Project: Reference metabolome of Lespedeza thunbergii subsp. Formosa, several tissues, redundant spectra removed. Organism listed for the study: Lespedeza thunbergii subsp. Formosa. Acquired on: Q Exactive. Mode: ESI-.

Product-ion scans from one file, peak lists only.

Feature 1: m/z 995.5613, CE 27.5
147.0446=14%
159.0447=18%
173.0603=29%
189.0554=15%
216.0792=41%
255.2333=12%
300.1375=12%
341.1765=67%
359.1873=11%
995.5606=100%

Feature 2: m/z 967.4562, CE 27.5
147.0446=20%
159.0445=27%
173.0603=44%
189.0555=23%
209.1183=27%
216.0792=62%
300.1371=17%
341.1764=96%
757.3307=18%
967.4569=100%

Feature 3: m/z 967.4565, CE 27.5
147.0445=18%
159.0445=26%
173.0603=43%
189.0553=22%
209.1182=26%
216.0791=58%
341.1763=92%
359.1868=16%
757.3301=20%
967.4567=100%

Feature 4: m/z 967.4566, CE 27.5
159.0445=16%
173.0603=25%
183.1385=23%
189.0553=17%
216.0791=28%
297.1502=13%
300.1372=12%
341.1763=48%
359.1871=15%
967.4563=100%

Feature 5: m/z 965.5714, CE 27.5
71.0127=67%
73.0284=19%
85.0284=28%
89.0234=27%
101.0235=55%
113.0236=35%
161.0450=25%
373.2238=60%
415.2348=100%
505.3394=58%

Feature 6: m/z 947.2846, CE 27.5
71.0127=14%
73.0283=14%
101.0234=13%
113.0236=5%
161.0449=6%
268.0382=20%
269.0460=100%
270.0493=7%
577.1573=68%
578.1603=9%

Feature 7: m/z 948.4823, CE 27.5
71.0127=16%
209.1181=100%
210.1214=50%
211.1239=17%
277.2179=39%
278.2209=22%
279.2244=14%
397.1363=23%
398.1398=15%
399.1411=13%

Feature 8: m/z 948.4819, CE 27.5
71.0128=27%
89.0235=31%
209.1188=82%
210.1211=35%
211.1250=21%
277.2176=35%
278.2212=43%
293.2135=24%
397.1364=100%
398.1401=27%

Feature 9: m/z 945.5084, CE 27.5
71.0127=14%
89.0234=11%
101.0234=9%
113.0235=6%
209.1181=100%
227.1292=8%
277.2177=46%
379.1254=14%
397.1357=36%
415.1467=7%

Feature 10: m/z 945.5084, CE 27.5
71.0127=15%
89.0234=12%
101.0235=10%
113.0235=6%
209.1182=100%
227.1289=13%
277.2178=51%
379.1253=10%
397.1360=42%
415.1465=9%

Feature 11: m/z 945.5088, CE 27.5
71.0127=12%
89.0234=10%
101.0235=9%
113.0236=5%
209.1182=100%
227.1290=10%
277.2178=40%
379.1254=10%
397.1360=33%
415.1470=7%

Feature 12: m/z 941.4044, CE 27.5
71.0127=54%
73.0283=20%
89.0233=31%
101.0235=44%
113.0236=32%
161.0451=18%
331.1767=18%
361.1658=16%
373.1873=100%
523.2195=42%

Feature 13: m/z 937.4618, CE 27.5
162.0681=22%
173.0602=19%
216.0792=17%
257.1558=13%
313.1815=58%
331.1919=17%
341.1766=43%
359.1876=22%
595.2773=27%
937.4612=100%

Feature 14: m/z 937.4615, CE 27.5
159.0446=26%
173.0603=40%
189.0554=34%
216.0791=43%
297.1504=23%
300.1374=23%
341.1764=83%
359.1872=28%
595.2774=29%
937.4609=100%

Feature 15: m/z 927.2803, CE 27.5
133.0288=8%
297.0412=9%
299.0565=9%
309.0411=38%
327.0516=49%
357.0623=20%
429.0834=8%
473.1105=9%
593.1523=100%
594.1553=16%

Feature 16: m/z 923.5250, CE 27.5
71.0127=17%
89.0234=13%
101.0235=11%
113.0236=7%
209.1182=100%
227.1293=11%
255.2331=52%
379.1254=13%
397.1357=44%
415.1491=8%

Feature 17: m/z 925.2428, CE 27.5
137.0238=18%
139.0394=7%
165.0189=100%
327.0725=8%
337.1090=6%
348.0646=5%
389.1039=12%
391.1195=15%
417.0989=5%
435.1093=18%

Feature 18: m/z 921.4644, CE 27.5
71.0127=10%
89.0234=9%
209.1182=100%
227.1289=23%
277.2179=42%
379.1249=13%
397.1359=52%
415.1466=12%
607.2616=10%
921.4636=31%

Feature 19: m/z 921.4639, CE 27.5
71.0127=13%
89.0233=13%
101.0234=12%
209.1182=100%
227.1288=30%
277.2178=57%
379.1250=17%
397.1357=78%
415.1464=14%
921.4631=41%

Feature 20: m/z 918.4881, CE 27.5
159.0446=10%
173.0603=15%
216.0792=28%
297.1504=9%
300.1367=10%
341.1764=49%
359.1873=17%
595.2773=24%
855.4918=100%
856.4957=20%

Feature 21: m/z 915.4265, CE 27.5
151.0031=3%
226.0274=3%
243.0302=7%
254.0226=3%
255.0303=5%
271.0253=35%
300.0281=45%
301.0351=12%
463.0891=100%
464.0922=7%

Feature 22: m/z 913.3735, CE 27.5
71.0127=100%
73.0284=94%
83.0128=32%
85.0285=18%
89.0235=28%
101.0235=98%
113.0237=50%
149.0451=30%
161.0451=41%
187.1126=20%

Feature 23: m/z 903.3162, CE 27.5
71.0127=10%
89.0234=8%
101.0235=7%
113.0237=3%
163.1124=4%
207.1025=8%
251.0564=8%
387.1669=100%
388.1705=8%
515.1418=11%

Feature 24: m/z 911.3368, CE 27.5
123.0444=5%
134.0366=15%
146.0367=6%
159.0447=9%
193.0504=7%
281.0826=7%
295.0620=7%
310.0852=8%
387.1094=100%
388.1128=10%

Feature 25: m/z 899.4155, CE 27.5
71.0126=8%
89.0234=6%
101.0234=5%
207.1388=8%
209.1181=18%
225.1497=6%
251.1288=4%
269.1399=38%
449.2037=100%
450.2073=9%

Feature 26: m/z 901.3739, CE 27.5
71.0127=67%
73.0284=18%
85.0285=26%
89.0234=29%
101.0235=38%
113.0237=22%
161.0451=18%
293.0887=25%
387.2033=56%
429.2138=100%

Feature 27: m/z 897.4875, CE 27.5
71.0127=14%
85.0283=4%
89.0234=9%
101.0235=10%
113.0235=5%
177.1280=9%
195.1389=44%
277.2180=35%
397.1363=6%
897.4873=100%

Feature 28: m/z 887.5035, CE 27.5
61.9872=8%
71.0127=17%
89.0234=12%
101.0235=10%
113.0235=5%
165.1281=6%
183.1387=41%
279.2335=53%
397.1367=5%
887.5027=100%

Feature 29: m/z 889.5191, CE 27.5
71.0127=18%
89.0234=12%
101.0235=11%
113.0235=6%
165.1281=6%
183.1387=42%
281.2493=62%
282.2532=5%
397.1361=6%
889.5190=100%

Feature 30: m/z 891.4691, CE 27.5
147.0446=11%
159.0448=13%
173.0603=22%
189.0554=11%
216.0794=27%
341.1765=55%
359.1872=16%
595.2774=24%
855.4924=100%
856.4957=20%

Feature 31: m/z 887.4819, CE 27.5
147.0445=21%
159.0447=28%
173.0604=40%
189.0554=18%
216.0791=57%
300.1373=15%
341.1765=92%
359.1871=18%
595.2771=37%
887.4817=100%

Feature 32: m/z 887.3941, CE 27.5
71.0127=100%
73.0284=33%
85.0284=40%
89.0234=39%
101.0235=66%
113.0235=34%
161.0451=21%
293.0885=50%
373.2240=59%
415.2347=53%

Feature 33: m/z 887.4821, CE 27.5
147.0445=19%
159.0446=23%
173.0604=38%
189.0555=18%
216.0791=48%
300.1373=15%
341.1764=84%
359.1869=20%
595.2775=30%
887.4817=100%

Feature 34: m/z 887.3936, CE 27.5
71.0127=36%
85.0285=14%
89.0234=17%
101.0235=19%
113.0236=12%
149.0602=100%
293.0886=18%
373.2238=16%
415.2350=24%
443.1563=19%

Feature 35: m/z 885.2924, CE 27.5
214.0635=4%
255.1029=10%
319.0980=7%
337.1089=14%
349.0725=8%
389.1037=14%
395.1297=6%
431.1507=100%
432.1540=11%
453.1326=6%

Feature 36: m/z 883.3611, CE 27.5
71.0127=100%
73.0284=91%
83.0128=34%
89.0234=28%
101.0235=96%
113.0236=42%
149.0450=27%
161.0451=41%
189.1282=30%
293.0887=19%

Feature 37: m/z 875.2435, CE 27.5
125.0238=13%
191.0347=53%
229.0142=10%
319.0976=19%
337.1089=61%
375.0884=15%
391.0831=15%
539.1442=8%
713.2609=13%
875.2413=100%

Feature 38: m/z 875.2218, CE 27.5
96.9591=15%
125.0237=53%
137.0238=24%
165.0190=16%
167.0346=12%
179.0347=14%
305.0675=100%
337.1088=53%
423.0730=33%
569.1467=50%

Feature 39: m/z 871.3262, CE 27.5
71.0127=2%
89.0234=3%
149.0602=100%
150.0635=4%
293.0885=5%
443.1566=19%

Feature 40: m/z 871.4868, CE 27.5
147.0445=17%
159.0445=21%
173.0602=38%
189.0553=15%
216.0792=53%
297.1503=14%
341.1763=87%
359.1872=18%
595.2771=32%
871.4868=100%

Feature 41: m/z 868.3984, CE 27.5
61.9872=100%
159.0449=6%
173.0603=11%
209.1181=6%
216.0791=18%
341.1765=35%
359.1870=12%
595.2770=21%
805.4033=54%
806.4062=11%

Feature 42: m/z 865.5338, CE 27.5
71.0126=4%
101.0233=4%
195.1389=5%
235.0825=11%
253.0930=13%
277.2178=100%
278.2213=8%
291.1971=15%
309.2078=40%
310.2119=3%

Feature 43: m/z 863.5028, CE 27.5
71.0127=19%
89.0234=14%
101.0235=12%
113.0235=6%
165.1280=6%
183.1387=61%
227.1292=5%
255.2333=36%
397.1359=6%
863.5027=100%

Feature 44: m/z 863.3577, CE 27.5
135.0445=5%
163.0396=55%
164.0429=2%
178.0632=60%
179.0668=2%
193.0868=100%
194.0900=5%
289.1663=2%
421.2085=2%

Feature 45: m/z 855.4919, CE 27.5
147.0445=19%
159.0446=24%
173.0603=39%
189.0554=17%
216.0791=58%
277.2179=14%
341.1764=97%
359.1871=14%
595.2773=30%
855.4915=100%

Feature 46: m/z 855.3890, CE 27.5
71.0127=100%
85.0284=51%
89.0234=34%
101.0235=53%
113.0236=58%
149.0601=57%
647.3661=83%
665.3766=94%
707.3878=77%
725.3987=70%

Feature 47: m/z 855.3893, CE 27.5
71.0127=100%
85.0284=58%
89.0234=31%
101.0234=54%
113.0236=64%
289.1197=34%
647.3671=67%
665.3767=85%
707.3863=69%
725.3986=76%

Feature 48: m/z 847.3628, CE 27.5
59.0127=100%
71.0127=11%
73.0284=3%
85.0285=5%
89.0234=5%
101.0235=7%
113.0235=5%
161.0453=3%
333.1927=6%
375.2030=16%

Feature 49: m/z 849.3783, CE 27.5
59.0126=100%
71.0127=14%
85.0284=8%
101.0235=9%
113.0236=7%
209.1183=11%
269.1401=26%
331.1771=8%
373.1874=8%
431.1929=31%

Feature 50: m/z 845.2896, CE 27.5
123.0444=5%
134.0367=17%
146.0368=6%
159.0446=11%
193.0504=7%
281.0824=7%
295.0619=7%
310.0853=8%
387.1094=100%
388.1128=9%

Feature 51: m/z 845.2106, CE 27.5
125.0236=73%
137.0237=25%
163.0032=20%
229.0869=17%
239.0714=22%
257.0822=24%
267.0667=40%
295.0617=100%
421.0938=18%
423.1093=36%

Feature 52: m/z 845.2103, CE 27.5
125.0237=84%
137.0238=25%
163.0032=19%
165.0189=17%
229.0871=19%
239.0714=24%
257.0823=25%
267.0667=43%
295.0618=100%
423.1095=37%

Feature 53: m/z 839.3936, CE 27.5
59.0126=100%
71.0127=50%
85.0285=23%
101.0235=28%
113.0235=27%
195.0660=18%
631.3709=37%
649.3818=59%
691.3918=27%
709.4023=42%

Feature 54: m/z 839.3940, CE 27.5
59.0126=100%
71.0127=44%
85.0285=21%
101.0235=26%
113.0236=27%
487.3293=16%
631.3716=36%
649.3818=62%
691.3930=26%
709.4033=41%

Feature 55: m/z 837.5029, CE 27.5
59.0126=4%
96.9591=6%
101.0234=4%
195.1388=14%
221.1549=8%
223.1341=5%
253.0933=24%
291.1974=29%
309.2079=100%
310.2114=10%

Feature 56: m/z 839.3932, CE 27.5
59.0126=100%
71.0127=42%
85.0284=22%
101.0235=21%
113.0236=27%
487.3281=13%
631.3711=26%
649.3814=40%
691.3923=26%
709.4030=34%

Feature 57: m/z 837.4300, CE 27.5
159.0447=23%
173.0604=40%
189.0555=17%
209.1182=22%
216.0792=56%
341.1765=95%
359.1873=23%
595.2772=35%
805.4040=100%
806.4075=25%

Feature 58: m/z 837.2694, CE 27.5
59.0126=100%
71.0127=16%
101.0234=16%
177.0554=16%
219.0663=13%
235.1189=16%
251.0564=63%
277.1300=12%
471.1518=26%
515.1417=74%

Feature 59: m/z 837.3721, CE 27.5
117.0338=4%
268.0382=12%
269.0460=100%
270.0494=7%
837.3718=32%

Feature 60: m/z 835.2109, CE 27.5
123.0444=6%
134.0366=14%
159.0446=10%
193.0504=8%
281.0825=7%
295.0619=7%
310.0853=9%
325.1088=6%
387.1094=100%
388.1126=9%
